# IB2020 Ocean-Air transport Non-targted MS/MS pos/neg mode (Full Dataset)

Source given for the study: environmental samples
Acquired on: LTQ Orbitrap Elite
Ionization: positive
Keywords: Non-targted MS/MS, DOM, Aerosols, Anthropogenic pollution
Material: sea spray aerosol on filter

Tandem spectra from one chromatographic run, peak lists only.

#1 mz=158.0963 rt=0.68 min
[158.0961,100%];
[125.0022,21%];
[106.9916,4%];
[97.0072,3%];
[134.9719,2%];
[102.0909,1%];
[148.0181,1%];
[143.0126,1%];
[140.0700,1%];
[130.0069,1%]

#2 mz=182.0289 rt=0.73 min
[159.0127,100%];
[144.9971,8%];
[130.9816,5%];
[182.0286,3%];
[168.0132,3%];
[116.9657,3%];
[156.9972,3%]

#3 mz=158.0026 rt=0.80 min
[125.0021,100%];
[106.9916,19%];
[97.0071,18%];
[158.0023,8%];
[148.0183,4%];
[130.0079,3%];
[143.0128,2%]

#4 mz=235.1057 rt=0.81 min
[235.1058,100%];
[151.0387,48%];
[111.0533,15%];
[131.9740,3%];
[227.0124,3%];
[113.9635,3%];
[217.0869,2%];
[217.1593,1%];
[179.1071,1%];
[175.1121,1%];
[217.1225,1%];
[161.1325,1%];
[185.0252,1%]

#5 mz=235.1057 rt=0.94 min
[235.1060,100%];
[151.0387,40%];
[111.0532,15%];
[207.0531,7%];
[131.9738,2%];
[217.1212,2%];
[179.1063,1%];
[225.0642,1%];
[217.1583,1%];
[193.1215,1%];
[163.0269,1%];
[175.1117,1%];
[113.9635,1%];
[181.0386,1%];
[189.0907,1%];
[217.0125,1%];
[175.1477,1%];
[189.1279,1%]

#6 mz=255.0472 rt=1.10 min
[255.0463,100%];
[237.0736,13%];
[237.1242,8%];
[237.0371,8%];
[165.0515,8%];
[84.9094,4%];
[209.0441,4%];
[208.1051,4%];
[172.9857,4%];
[211.0560,4%];
[70.0544,4%];
[154.0968,4%];
[237.0925,4%];
[176.0812,4%];
[229.0370,4%];
[100.8668,4%];
[119.9266,3%];
[227.0202,3%];
[231.9997,3%]

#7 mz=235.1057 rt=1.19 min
[235.1057,100%];
[151.0385,45%];
[111.0531,17%];
[217.1218,2%];
[131.9737,1%];
[217.1586,1%];
[175.0747,1%];
[217.0129,1%];
[189.0532,1%];
[179.1058,1%];
[175.1105,1%];
[217.0492,1%];
[113.9630,1%]

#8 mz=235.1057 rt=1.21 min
[235.1060,100%];
[151.0387,46%];
[111.0533,16%];
[217.0138,2%];
[217.1590,2%];
[161.0971,1%];
[217.1228,1%];
[161.0604,1%];
[131.9742,1%];
[189.1647,1%];
[199.1474,1%];
[113.9636,1%];
[229.9302,1%]

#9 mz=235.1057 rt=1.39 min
[235.1059,100%];
[151.0385,45%];
[111.0531,18%];
[217.0123,3%];
[217.0852,2%];
[207.0647,2%];
[175.1120,1%];
[189.0547,1%];
[193.0488,1%];
[217.1220,1%];
[175.0748,1%];
[217.0496,1%];
[207.0287,1%];
[189.1258,1%];
[189.0899,1%];
[179.1063,1%];
[163.0385,1%]

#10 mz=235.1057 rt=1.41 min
[235.1060,100%];
[151.0387,45%];
[111.0531,16%];
[217.0130,3%];
[189.0914,1%];
[179.0701,1%];
[217.0860,1%];
[189.0539,1%];
[217.1607,1%];
[161.0591,1%];
[207.0652,1%]

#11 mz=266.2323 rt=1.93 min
[248.1271,100%];
[248.0902,74%];
[242.9952,39%];
[220.0973,29%];
[248.1654,23%];
[206.0815,23%];
[230.1183,22%];
[248.0560,22%];
[102.1279,20%];
[220.1334,20%];
[220.0613,19%];
[261.0061,17%];
[234.1129,17%];
[206.1178,13%];
[192.1016,9%];
[82.0622,9%];
[208.0974,9%];
[208.1327,9%];
[150.0917,9%];
[222.1104,8%];
[249.9167,8%];
[216.1038,8%];
[95.0372,8%];
[208.0213,8%];
[68.9544,7%]

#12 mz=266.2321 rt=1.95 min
[248.1270,100%];
[248.0910,60%];
[242.9937,47%];
[248.0546,28%];
[248.1626,25%];
[261.0052,21%];
[206.0798,19%];
[220.0965,18%];
[230.1171,16%];
[102.1272,16%];
[220.0617,15%];
[206.1164,13%];
[234.1114,13%];
[155.8131,11%];
[192.0649,11%];
[230.0807,11%];
[208.1319,10%];
[234.0431,8%];
[222.1115,7%];
[192.1022,7%];
[160.1896,7%];
[241.2528,7%];
[107.1092,6%];
[214.0669,6%];
[91.0046,6%];
[73.0109,6%];
[108.0123,6%];
[65.9414,6%]

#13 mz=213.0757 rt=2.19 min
[213.0726,100%];
[167.0700,79%];
[153.0544,47%];
[195.0646,37%];
[149.0593,15%];
[125.0590,12%];
[121.0642,12%];
[139.0749,12%];
[111.0437,11%];
[177.0536,11%];
[151.0747,10%];
[195.1125,8%];
[123.0797,7%];
[181.0487,7%];
[135.0432,7%];
[109.0641,7%];
[167.0329,7%];
[177.1019,7%];
[185.0592,6%];
[171.0639,6%];
[185.0947,6%];
[99.0434,6%];
[185.0797,6%];
[153.1014,5%];
[95.0846,5%];
[135.0791,5%];
[107.0843,5%];
[189.9908,5%];
[195.0289,4%];
[167.1057,4%];
[199.0586,4%];
[111.0802,4%];
[93.0695,4%];
[157.0636,4%];
[145.0334,4%];
[97.0643,3%]

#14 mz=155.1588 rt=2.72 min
[155.1588,100%];
[121.0978,72%];
[92.0601,28%];
[91.0539,16%];
[130.0096,2%];
[109.0645,2%];
[93.0662,2%]

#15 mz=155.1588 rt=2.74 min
[155.1588,100%];
[121.0977,76%];
[92.0601,29%];
[91.0539,17%];
[130.0096,2%];
[109.0645,2%]

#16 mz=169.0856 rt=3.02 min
[169.0873,100%];
[141.0907,32%];
[151.0750,31%];
[123.0800,30%];
[109.0644,22%];
[111.0437,14%];
[127.0749,14%];
[95.0851,10%];
[141.0544,8%];
[81.0694,5%];
[123.0437,3%];
[109.0280,3%];
[99.0436,3%];
[105.0693,3%];
[133.0642,3%];
[107.0850,2%];
[127.0384,2%];
[151.0385,2%];
[95.0491,2%];
[141.0699,2%];
[113.0594,1%];
[79.0546,1%];
[137.0228,1%];
[85.0285,1%];
[99.0805,1%];
[125.0594,1%];
[137.0593,1%];
[97.0643,1%];
[125.0964,1%]

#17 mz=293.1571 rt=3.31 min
[293.1573,100%];
[171.1206,85%];
[275.1470,5%];
[172.1241,4%];
[105.0332,3%]

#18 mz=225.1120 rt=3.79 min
[225.1097,100%];
[207.1009,16%];
[179.1065,10%];
[165.0907,7%];
[179.0700,4%];
[189.0903,3%];
[161.0959,3%];
[109.0646,3%];
[165.0549,3%];
[151.0748,2%];
[207.0651,2%];
[147.0801,2%];
[207.1354,2%];
[137.0961,2%];
[123.0797,2%];
[119.0853,2%];
[163.0732,2%];
[137.0595,2%];
[197.0806,2%];
[141.0544,2%];
[183.1018,2%];
[99.0436,1%];
[163.0365,1%];
[167.0703,1%];
[133.1009,1%];
[121.0646,1%];
[183.0643,1%];
[193.0497,1%];
[197.0961,1%];
[197.0598,1%];
[125.0594,1%];
[111.0439,1%];
[153.0544,1%];
[135.1038,1%];
[193.0855,1%];
[149.0961,1%]

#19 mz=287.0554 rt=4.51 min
[264.0397,100%];
[282.0504,26%];
[287.0551,9%];
[246.0293,4%]

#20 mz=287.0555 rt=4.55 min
[264.0396,100%];
[287.0539,46%];
[282.0504,27%];
[269.0788,8%];
[241.0859,6%];
[246.0281,5%];
[269.1168,5%];
[259.0948,4%];
[241.1209,3%];
[227.0696,3%];
[269.1557,3%];
[269.0454,3%];
[217.0847,3%];
[245.0784,3%];
[227.1064,3%];
[213.0899,3%];
[227.1432,2%];
[199.0737,2%];
[245.1172,2%]

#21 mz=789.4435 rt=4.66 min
[789.4435,100%];
[789.5667,4%];
[789.6260,4%]

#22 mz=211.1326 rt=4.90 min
[211.1341,100%];
[133.1008,37%];
[193.1218,36%];
[179.1062,28%];
[151.1113,24%];
[169.1218,19%];
[95.0487,15%];
[137.0958,15%];
[161.0956,13%];
[151.0750,11%];
[165.1268,11%];
[175.1111,10%];
[193.0862,8%];
[135.0802,7%];
[147.1166,7%];
[153.0907,7%];
[137.0596,6%];
[165.0906,6%];
[109.0646,5%];
[179.0704,5%];
[119.0853,5%];
[85.0279,4%];
[99.0435,4%];
[107.0852,4%];
[123.0801,4%];
[109.1009,3%];
[183.0806,3%];
[97.0643,3%];
[125.0961,3%];
[111.0435,3%];
[105.0696,3%];
[91.0539,3%];
[183.1369,3%];
[183.0653,3%];
[93.0692,3%];
[179.0335,3%]

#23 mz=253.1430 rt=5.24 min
[253.1407,100%];
[235.1316,60%];
[207.1369,30%];
[193.1214,23%];
[193.0849,23%];
[217.1213,21%];
[207.1001,14%];
[235.0953,14%];
[189.1263,13%];
[235.1656,13%];
[151.0746,11%];
[175.1116,11%];
[221.0797,11%];
[99.0436,10%];
[165.0897,10%];
[195.1012,10%];
[225.0916,9%];
[137.0957,8%];
[123.0799,7%];
[179.1061,7%];
[225.0561,7%];
[133.1001,7%];
[179.0692,7%];
[161.0955,7%];
[177.0891,7%];
[189.0898,7%];
[149.0963,7%];
[125.0589,7%];
[147.1161,6%];
[139.0749,6%];
[137.0589,6%];
[151.1109,6%];
[153.0903,6%];
[135.0796,6%];
[225.1271,6%];
[217.1573,6%]

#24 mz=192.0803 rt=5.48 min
[192.0806,100%];
[169.0642,27%];
[160.0749,7%];
[164.0792,2%];
[164.1166,1%];
[145.0645,1%];
[146.1046,1%]

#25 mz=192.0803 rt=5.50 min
[192.0804,100%];
[169.0646,29%];
[160.0755,3%];
[146.1049,1%];
[174.1005,1%];
[174.0905,1%]

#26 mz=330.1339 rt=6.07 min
[230.0578,100%];
[181.0831,91%];
[330.1335,90%];
[136.0866,41%];
[140.0679,27%];
[214.0629,23%];
[212.1178,12%];
[166.0960,11%];
[155.0548,10%];
[125.0204,8%];
[82.0021,7%];
[113.9920,6%];
[213.0551,6%];
[237.1121,4%];
[137.0573,3%];
[139.0360,3%];
[95.0098,3%];
[188.0346,3%];
[199.0928,2%];
[198.0864,2%]

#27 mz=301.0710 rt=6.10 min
[278.0552,100%];
[264.0396,50%];
[282.0501,13%];
[301.0716,9%];
[175.0961,8%];
[296.0658,6%];
[287.0549,5%];
[258.0293,4%];
[260.0433,3%];
[83.0852,3%];
[111.0800,3%];
[71.0488,3%];
[157.0854,3%];
[283.1313,2%];
[283.1680,2%]

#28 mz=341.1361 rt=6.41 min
[341.1359,100%];
[154.1221,27%];
[323.0899,24%];
[171.1485,22%];
[281.1174,19%];
[305.1355,19%];
[295.0972,19%];
[323.1282,18%];
[95.0852,18%];
[111.0801,17%];
[281.0808,17%];
[313.1066,17%];
[169.0462,16%];
[299.0900,15%];
[173.1166,15%];
[309.0751,14%];
[99.0437,14%];
[109.1008,14%];
[137.0589,13%];
[185.0951,13%];
[100.0753,13%];
[97.0645,13%];
[297.1120,12%];
[127.0747,12%];
[151.0380,12%];
[263.1070,11%];
[318.0859,11%];
[141.0916,11%];
[295.1319,11%];
[241.1038,11%];
[125.0952,11%];
[121.0644,11%];
[81.0695,10%];
[299.1265,10%];
[171.1166,10%];
[151.0743,10%]

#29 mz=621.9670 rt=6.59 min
[291.0389,100%];
[345.9988,88%];
[230.9730,32%];
[430.0817,23%];
[377.9905,22%];
[94.0651,15%];
[347.0021,11%];
[292.0414,11%];
[94.0589,10%];
[214.9780,9%];
[248.9836,6%];
[434.0411,6%];
[336.0187,6%];
[407.0915,5%];
[229.0199,5%];
[261.9399,5%];
[364.0102,4%];
[431.0847,4%];
[232.9894,4%];
[359.0086,4%];
[330.0229,4%];
[294.9983,3%];
[323.0292,3%];
[187.0009,3%];
[223.1229,3%];
[279.9291,3%];
[265.0406,3%];
[332.0663,3%];
[378.9900,3%];
[246.9696,2%];
[168.1639,2%];
[309.0478,2%];
[373.0088,2%]

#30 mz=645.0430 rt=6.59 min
[291.0389,100%];
[292.0464,47%];
[264.0154,21%];
[324.0365,11%];
[238.9298,10%];
[256.9404,8%];
[282.0262,6%];
[220.9735,5%];
[100.0753,5%];
[323.0285,4%];
[116.0526,4%];
[332.0655,3%];
[238.9839,3%];
[294.9975,3%];
[333.0727,2%];
[148.0247,2%];
[229.0200,2%];
[265.0406,2%];
[280.0102,2%];
[293.0504,2%]

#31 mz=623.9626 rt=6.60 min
[291.0385,100%];
[347.9953,69%];
[345.9971,67%];
[293.0343,52%];
[230.9725,40%];
[94.0622,33%];
[432.0777,21%];
[379.9849,19%];
[377.9900,18%];
[430.0802,16%];
[214.9773,10%];
[232.9671,9%];
[347.0008,8%];
[186.9992,6%];
[292.0399,6%];
[436.0342,6%];
[330.0226,6%];
[332.0663,6%];
[223.1235,5%];
[338.0122,5%];
[336.0159,5%];
[232.9874,5%];
[225.9946,5%];
[409.0883,5%];
[248.9832,5%];
[261.9378,5%];
[263.9342,4%];
[375.0028,3%];
[335.1788,3%];
[281.9261,3%];
[243.0635,3%];
[66.0937,3%];
[224.8044,3%];
[324.0539,3%];
[552.2278,3%];
[314.0276,3%]

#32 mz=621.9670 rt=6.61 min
[291.0388,100%];
[345.9989,87%];
[230.9730,32%];
[377.9901,21%];
[430.0816,21%];
[94.0648,15%];
[347.0027,11%];
[292.0420,9%];
[94.0588,8%];
[214.9782,7%];
[434.0400,6%];
[407.0919,6%];
[336.0197,5%];
[248.9839,5%];
[223.1240,4%];
[279.9290,4%];
[229.0199,4%];
[364.0103,3%];
[261.9400,3%];
[431.0830,3%];
[265.0406,3%];
[359.0078,3%];
[294.9970,3%];
[330.0227,3%];
[232.9888,3%];
[332.0646,3%];
[187.0013,2%];
[225.9921,2%];
[309.0493,2%];
[323.0296,2%];
[373.0076,2%];
[314.0283,2%];
[246.9696,2%]

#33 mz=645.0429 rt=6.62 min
[291.0388,100%];
[292.0465,44%];
[264.0153,20%];
[324.0363,11%];
[238.9294,10%];
[256.9403,7%];
[282.0257,7%];
[220.9730,5%];
[100.0752,4%];
[323.0288,4%];
[116.0526,4%];
[332.0655,3%];
[148.0244,3%];
[309.0492,3%];
[238.9831,3%];
[294.9978,3%];
[229.0199,2%];
[274.9498,2%]

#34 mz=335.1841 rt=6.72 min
[335.1809,100%];
[289.1794,20%];
[243.1743,6%];
[317.1718,5%];
[271.1680,3%];
[205.1200,3%];
[303.1573,2%];
[317.2089,2%];
[275.1635,2%];
[275.1252,1%];
[151.0743,1%];
[277.1396,1%];
[299.1624,1%];
[303.1199,1%];
[133.1005,1%];
[95.0848,1%];
[261.1110,1%];
[219.1364,1%];
[257.1155,1%];
[299.1983,1%];
[121.1006,1%];
[233.1159,1%];
[181.0848,1%];
[257.1521,1%];
[139.0745,1%];
[145.0997,1%];
[273.1812,1%];
[123.0795,1%];
[221.1142,1%];
[159.0791,1%];
[225.1630,1%];
[149.0951,1%];
[177.0890,1%];
[289.1466,1%];
[153.0905,1%];
[291.1567,1%]

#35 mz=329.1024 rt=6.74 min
[306.0865,100%];
[324.0971,69%];
[288.0774,15%];
[329.1041,13%];
[232.0504,4%]

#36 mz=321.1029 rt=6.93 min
[321.1038,100%];
[303.1950,11%];
[303.1583,9%];
[229.1584,8%];
[304.2270,7%];
[277.1776,7%];
[257.1534,6%];
[263.1619,5%];
[261.1457,5%];
[285.1841,5%];
[257.1897,5%];
[275.2007,5%];
[275.1631,5%];
[237.1024,4%];
[217.1222,4%];
[285.1494,3%];
[289.1419,3%];
[123.0797,3%];
[243.1373,3%];
[261.1114,2%];
[207.1007,2%]

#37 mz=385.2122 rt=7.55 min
[236.1619,100%];
[285.1366,41%];
[385.2130,35%];
[81.0182,27%];
[220.1670,14%];
[113.0081,14%];
[237.1652,11%];
[178.1200,11%];
[94.0260,10%];
[164.1045,10%];
[140.0680,10%];
[150.0888,10%];
[269.1416,9%];
[192.1355,8%];
[136.0732,6%];
[180.0993,6%];
[221.1738,6%];
[286.1397,5%];
[122.0574,5%];
[166.0837,4%];
[268.1339,4%];
[138.0524,4%];
[152.0681,4%];
[194.1149,4%];
[124.0368,3%];
[108.0417,3%];
[191.1406,3%];
[178.0837,2%]

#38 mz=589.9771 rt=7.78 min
[323.0104,100%];
[346.0000,64%];
[291.0386,31%];
[377.9905,14%];
[230.9720,5%];
[372.1479,4%];
[364.0111,3%];
[293.9745,3%];
[255.0974,2%];
[94.0627,2%]

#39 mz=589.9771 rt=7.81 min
[372.1475,100%];
[258.1244,22%];
[347.2303,14%];
[572.0259,7%];
[419.2836,7%];
[452.0700,6%];
[330.0553,6%];
[427.9916,5%];
[434.3094,4%];
[157.9555,4%];
[484.2199,4%];
[94.9987,4%];
[435.0997,4%];
[140.8746,4%];
[109.0878,4%];
[340.0513,4%];
[354.1373,4%];
[137.9258,3%];
[108.1227,3%];
[467.1447,3%];
[117.0319,3%]

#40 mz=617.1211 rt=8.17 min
[319.0571,100%];
[321.0529,96%];
[320.0598,12%];
[187.0091,9%];
[255.1131,4%];
[189.0048,4%];
[188.0172,3%];
[100.0752,3%]
